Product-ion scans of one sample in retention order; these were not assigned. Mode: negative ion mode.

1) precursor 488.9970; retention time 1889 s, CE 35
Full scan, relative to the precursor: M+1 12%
> 407.1056:100%
> 324.9540:3%
> 308.1129:6%

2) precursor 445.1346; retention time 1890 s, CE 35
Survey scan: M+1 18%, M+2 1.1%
> 402.1888:37%
> 401.2062:100%
> 268.9291:5%
> 161.0703:9%

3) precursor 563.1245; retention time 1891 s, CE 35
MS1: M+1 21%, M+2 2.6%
> 519.2858:100%

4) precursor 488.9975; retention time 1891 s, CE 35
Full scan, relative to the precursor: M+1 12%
> 407.1169:100%
> 325.0351:4%
> 308.1091:4%

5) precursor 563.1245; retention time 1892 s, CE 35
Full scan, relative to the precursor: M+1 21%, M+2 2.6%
> 520.2257:100%

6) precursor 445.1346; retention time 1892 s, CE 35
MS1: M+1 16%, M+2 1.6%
> 402.2198:29%
> 401.2231:100%
> 268.8847:4%
> 160.9512:8%

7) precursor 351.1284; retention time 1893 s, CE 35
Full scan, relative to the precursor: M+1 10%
> 333.0130:21%
> 321.3400:3%
> 307.1362:6%
> 305.1231:2%
> 303.1441:3%
> 291.2154:60%
> 289.1445:38%
> 261.1221:19%
> 259.1773:3%
> 231.1862:25%
> 213.1889:5%
> 195.1377:3%
> 189.0703:100%
> 185.0838:4%
> 171.0370:7%
> 126.9991:5%

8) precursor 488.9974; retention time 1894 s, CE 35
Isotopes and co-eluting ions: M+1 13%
> 407.1198:100%
> 325.1001:3%
> 308.2189:2%

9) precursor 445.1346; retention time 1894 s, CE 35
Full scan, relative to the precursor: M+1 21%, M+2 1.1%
> 429.2843:8%
> 403.2812:32%
> 402.2267:100%
> 401.2281:15%
> 315.1527:58%
> 297.1433:13%
> 271.0896:34%
> 237.1171:5%
> 218.9312:7%
> 207.1314:18%
> 193.1196:5%
> 179.0803:17%
> 177.0799:13%
> 163.0065:25%
> 161.0230:16%
> 152.8923:5%
> 152.0009:31%
> 151.0387:12%

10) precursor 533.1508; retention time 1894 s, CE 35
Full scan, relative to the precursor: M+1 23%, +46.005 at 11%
> 515.2398:27%
> 489.2979:5%
> 473.1820:2%
> 471.2511:11%
> 357.2291:6%
> 337.1115:29%
> 319.2168:2%
> 195.0271:100%
> 193.0677:2%
> 175.1015:2%

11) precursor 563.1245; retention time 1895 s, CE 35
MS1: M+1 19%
> 520.3003:100%
> 519.2520:9%

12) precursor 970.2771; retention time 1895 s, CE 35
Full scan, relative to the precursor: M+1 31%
> 952.3845:31%
> 951.7457:6%
> 927.0725:3%
> 926.2725:48%
> 908.4519:17%
> 907.4186:3%
> 841.2847:25%
> 797.3865:7%
> 697.2626:100%
> 653.3339:8%
> 535.2396:5%

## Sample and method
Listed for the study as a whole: Petroselinum crispum, blank sample
Instrument: LTQ-FT (Thermo Fisher Scientific)
Sample: tissue: root; organism: Petroselinum crispum; cultivar: Paramount; treatment: cultivation shelf grown, 34S labeled
Dataset: LC-MS analysis of parsley
